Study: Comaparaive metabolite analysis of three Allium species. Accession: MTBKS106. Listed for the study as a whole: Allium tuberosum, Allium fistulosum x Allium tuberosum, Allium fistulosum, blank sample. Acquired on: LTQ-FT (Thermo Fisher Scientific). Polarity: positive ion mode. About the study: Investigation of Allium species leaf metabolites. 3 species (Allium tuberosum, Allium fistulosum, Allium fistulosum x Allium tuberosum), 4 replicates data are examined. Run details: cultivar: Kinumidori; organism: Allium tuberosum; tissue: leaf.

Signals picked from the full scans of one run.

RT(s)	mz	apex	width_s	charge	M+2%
4	540.605	2.0e4	10	3	-
6	236.185	4.4e4	6	-	-
18	814.970	1.7e4	9	-	-
20	818.399	1.3e4	9	-	-
24	236.185	4.3e4	6	-	-
25	309.004	7.0e4	20	-	-
25	311.002	6.8e4	7	1	-
25	610.296	4.6e4	16	-	-
33	311.001	7.1e4	15	-	-
34	811.378	3.1e4	74	-	-
34	570.820	1.2e4	10	-	-
39	376.039	7.7e4	10	-	-
41	609.229	1.2e4	25	-	-
43	307.994	2.2e4	47	1	-
43	571.330	1.4e4	42	-	-
46	553.932	2.0e4	25	-	-
46	534.939	1.4e4	12	-	-
52	267.951	5.6e4	26	-	-
52	313.992	2.8e4	39	-	-
52	811.458	1.9e4	19	-	-
52	415.450	1.6e4	15	-	-
52	379.039	1.5e4	19	-	-
53	265.954	7.8e4	15	-	-
53	821.908	1.3e4	20	-	-
56	816.971	2.0e4	38	-	-
59	265.954	6.3e4	9	-	-
60	309.004	6.7e4	16	-	-
62	811.877	1.3e4	7	-	-
68	821.399	1.3e4	28	-	-
71	378.037	5.4e4	10	-	-
71	310.002	4.3e4	6	-	-
74	816.972	2.0e4	18	-	-
78	376.039	8.0e4	13	-	-
79	312.998	2.2e4	16	-	-
81	1080.222	1.4e4	17	-	-
81	844.462	1.3e4	70	-	-
81	817.975	1.2e4	45	-	-
84	267.952	4.9e4	10	-	-
84	814.974	1.7e4	25	-	-
84	811.890	1.2e4	9	-	-
85	236.184	5.0e4	12	-	-
87	380.033	3.1e4	31	-	-
88	579.271	1.4e4	39	-	-
90	309.004	7.4e4	22	-	-
90	265.954	7.1e4	15	-	-
90	540.949	5.1e4	19	-	-
90	1185.657	2.0e4	29	-	-
90	553.254	1.9e4	28	-	-
90	540.605	1.9e4	16	-	-
90	1254.542	1.9e4	10	-	-
90	811.343	1.8e4	35	-	-
90	626.346	1.6e4	9	-	-
90	609.219	1.3e4	29	-	-
90	810.785	1.3e4	23	-	-
90	810.268	1.2e4	15	-	-
91	810.306	1.5e4	41	-	-
94	309.994	5.4e4	42	-	-
98	265.954	8.1e4	15	-	-
98	609.313	3.2e4	41	-	-
98	818.969	1.8e4	96	-	-
98	819.917	1.6e4	26	-	-
98	810.796	1.3e4	26	-	-
98	821.399	1.2e4	20	2	-
100	307.993	2.2e4	29	-	-
100	309.991	1.8e4	33	-	-
100	829.877	1.4e4	42	2	-
107	267.951	7.6e4	10	-	-
107	312.999	4.2e4	15	-	-
107	380.033	4.1e4	73	-	-
107	313.992	3.8e4	38	-	-
107	816.972	2.8e4	26	-	-
107	415.449	2.8e4	22	-	-
107	415.199	2.4e4	15	-	-
107	811.943	2.0e4	12	-	-
107	478.988	2.0e4	42	-	-
107	548.272	1.8e4	37	-	-
107	571.331	1.5e4	33	-	-
107	611.300	1.5e4	12	-	-
107	860.966	1.5e4	31	-	-
107	266.958	1.3e4	16	-	-
108	811.379	4.6e4	51	-	-
108	541.283	3.2e4	9	-	-
108	553.932	2.6e4	16	-	-
108	480.985	1.7e4	89	-	-
108	810.320	1.5e4	19	-	-
108	1104.713	1.3e4	36	-	-
110	310.002	4.6e4	6	-	-
116	810.978	1.4e4	18	-	-
117	265.954	7.8e4	22	-	-
117	821.410	1.8e4	15	-	-
117	539.627	1.2e4	10	-	-
124	984.317	1.4e4	42	-	-
132	309.004	5.9e4	12	-	-
133	376.038	7.2e4	10	-	-
133	415.450	1.4e4	38	-	-
135	1254.539	1.2e4	38	-	-
136	304.636	3.2e4	6	-	-
136	553.932	1.8e4	28	-	-
138	311.999	1.5e4	9	-	-
138	1101.733	1.3e4	16	-	-
